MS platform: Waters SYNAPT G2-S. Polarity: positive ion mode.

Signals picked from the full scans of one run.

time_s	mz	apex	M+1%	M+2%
711	850.772	3.2e2	-	-
711	773.662	3.1e2	-	-
711	864.799	3.0e2	-	-
711	594.454	2.9e2	-	-
712	357.211	6.1e2	-	-
712	771.554	3.1e2	-	-
713	717.504	4.0e2	-	-
713	557.409	3.8e2	-	-
713	839.290	3.3e2	-	-
713	605.477	3.0e2	-	-
714	402.357	4.9e2	-	-
714	726.542	4.7e2	-	-
714	864.668	4.2e2	-	-
714	323.058	3.8e2	-	-
714	846.748	3.2e2	-	-
714	388.393	3.0e2	-	-
716	401.237	8.7e2	-	-
716	689.486	6.8e2	37	-
716	414.270	3.2e2	-	-
716	896.766	3.0e2	-	-
716	951.716	2.9e2	93	-
717	351.016	5.0e2	-	-
717	682.516	3.7e2	-	-
717	133.064	3.6e2	-	-
717	820.651	3.5e2	-	-
717	946.754	3.5e2	-	-
718	194.119	3.0e2	-	-
719	869.699	6.4e2	-	-
719	818.629	5.6e2	40	-
719	539.374	5.2e2	-	-
719	312.363	3.0e2	-	-
720	304.302	7.5e2	-	-
720	862.662	5.6e2	-	-
720	898.736	4.5e2	-	-
720	803.646	4.4e2	-	-
720	870.738	3.8e2	-	-
720	313.185	3.6e2	-	-
720	920.727	3.5e2	-	-
721	782.569	6.6e2	-	-
721	258.279	5.9e2	-	-
721	682.505	5.0e2	-	-
721	829.654	3.9e2	-	-
721	782.717	3.9e2	-	-
721	701.527	3.3e2	-	-
721	855.684	3.2e2	-	-
721	656.491	2.9e2	-	-
722	645.466	6.6e2	-	-
722	845.704	6.6e2	-	-
722	838.778	3.3e2	-	-
722	778.637	3.1e2	-	-
722	703.490	3.0e2	-	-
723	694.546	5.0e2	-	-
723	827.707	3.8e2	-	-
723	686.554	3.7e2	60	-
723	795.726	3.1e2	-	-
724	818.637	5.2e2	59	-
724	551.502	5.1e2	-	-
724	727.541	3.4e2	-	-
724	761.607	3.0e2	-	-
724	856.684	3.0e2	-	-
724	724.607	2.9e2	-	-
725	227.201	8.5e2	-	-
725	768.706	5.7e2	-	-
725	714.587	4.0e2	-	-
725	667.451	3.5e2	-	-
725	843.735	3.3e2	-	-
725	717.562	3.3e2	-	-
725	393.296	3.2e2	-	-
726	698.593	3.8e2	-	-
726	665.386	3.4e2	-	-
726	774.620	3.3e2	-	-
726	720.525	3.0e2	-	-
728	327.252	8.5e2	-	-
728	857.702	6.5e2	-	-
728	844.684	5.5e2	-	-
728	815.641	4.9e2	-	-
728	523.471	4.7e2	43	-
728	803.651	4.5e2	-	-
728	821.739	4.3e2	-	-
728	436.037	4.1e2	-	-
728	872.717	3.9e2	57	-
728	851.788	3.7e2	-	-
728	885.731	3.7e2	66	-
728	813.694	3.6e2	-	-
728	792.707	3.5e2	-	-
728	802.696	3.3e2	-	-
728	952.724	3.1e2	-	-
728	706.507	3.1e2	-	-
728	416.993	3.1e2	-	-
728	820.560	3.0e2	-	-
728	494.352	2.9e2	-	-
729	751.569	1.1e3	66	-
729	783.584	3.6e2	-	-
729	323.058	3.6e2	-	-
729	173.079	3.1e2	-	-
730	309.278	3.5e2	-	-
730	870.661	3.1e2	-	-
730	843.712	2.9e2	-	-
731	284.331	8.4e2	-	-
731	663.458	5.6e2	-	-
731	719.525	4.7e2	-	-
731	827.632	4.3e2	-	-
731	746.533	3.1e2	-	-
731	561.359	3.0e2	-	-
732	829.666	7.6e2	-	-
732	732.503	6.3e2	-	-
732	869.706	4.3e2	-	-
732	775.611	4.0e2	-	-
732	696.582	3.7e2	-	-
732	584.614	3.4e2	-	-
732	549.487	3.3e2	-	-
732	793.592	3.2e2	-	-
732	871.660	3.1e2	-	-
732	709.607	3.0e2	-	-
733	789.634	8.0e2	47	-
733	832.688	7.2e2	-	-
733	817.659	4.6e2	-	-
733	813.638	4.1e2	-	-
733	841.658	3.8e2	-	-
733	647.488	3.6e2	-	-
733	512.414	3.3e2	-	-
733	783.573	3.2e2	-	-
733	435.199	3.0e2	-	-
733	824.754	2.9e2	-	-
734	361.365	7.1e2	-	-
734	752.069	7.1e2	-	-
734	255.065	4.3e2	-	-
734	747.544	3.4e2	-	-
734	334.338	3.4e2	-	-
734	874.793	3.0e2	-	-
734	731.565	3.0e2	-	-
735	776.539	5.9e2	-	-
735	326.378	4.8e2	-	-
735	240.232	4.1e2	-	-
735	771.563	3.8e2	-	-
735	551.371	3.4e2	-	-
735	550.336	2.9e2	-	-
736	692.492	4.8e2	-	-
736	670.559	4.5e2	-	-
736	734.537	3.7e2	-	-
736	730.573	3.0e2	-	-
736	291.142	2.9e2	-	-
737	675.517	5.0e2	59	-
737	788.641	4.9e2	-	-
737	796.743	4.8e2	-	-
737	867.685	4.4e2	-	-
737	594.368	3.7e2	-	-
737	851.778	3.6e2	-	-
737	818.660	3.5e2	-	-
737	361.035	3.2e2	-	-
737	873.722	3.1e2	-	-
738	816.652	3.8e2	-	-
738	552.634	3.6e2	-	-
738	217.105	3.3e2	-	-
738	594.458	3.1e2	-	-
738	858.690	3.1e2	-	-
738	775.624	3.0e2	-	-
739	809.568	6.1e2	-	-
739	788.631	4.7e2	-	-
739	844.691	4.0e2	-	-
739	806.722	3.8e2	-	-
739	923.742	3.7e2	53	-
739	902.730	3.5e2	-	-
739	133.064	3.5e2	-	-
739	820.648	3.1e2	-	-
740	357.211	6.2e2	-	-
740	738.565	4.2e2	-	-
740	843.702	4.1e2	-	-
740	351.141	3.8e2	-	-
740	832.239	3.4e2	-	-
740	488.394	3.2e2	-	-
740	899.772	3.0e2	-	-
741	566.389	5.2e2	-	-
741	827.708	4.1e2	53	-
741	756.635	3.8e2	57	-
741	775.613	3.4e2	-	-
742	782.597	7.0e2	-	-
742	506.316	6.4e2	-	-
742	462.288	5.9e2	-	-
742	702.537	3.8e2	-	-
742	801.635	3.8e2	64	-
742	778.575	3.3e2	-	-
742	537.489	3.3e2	-	-
742	920.698	3.0e2	-	-
744	457.271	1.2e3	-	-
744	539.382	1.2e3	34	-
744	691.490	1.1e3	-	-
744	441.297	1.1e3	-	-
744	824.768	1.1e3	29	-
744	822.748	9.5e2	51	-
744	843.681	9.1e2	-	-
744	429.240	9.0e2	-	-
744	808.739	8.1e2	-	-
744	516.425	8.1e2	-	-
744	796.735	7.6e2	-	-
744	898.777	7.1e2	-	-
744	820.735	7.0e2	83	-
744	794.722	6.6e2	-	-
744	742.619	6.3e2	44	-
744	789.641	5.9e2	-	-
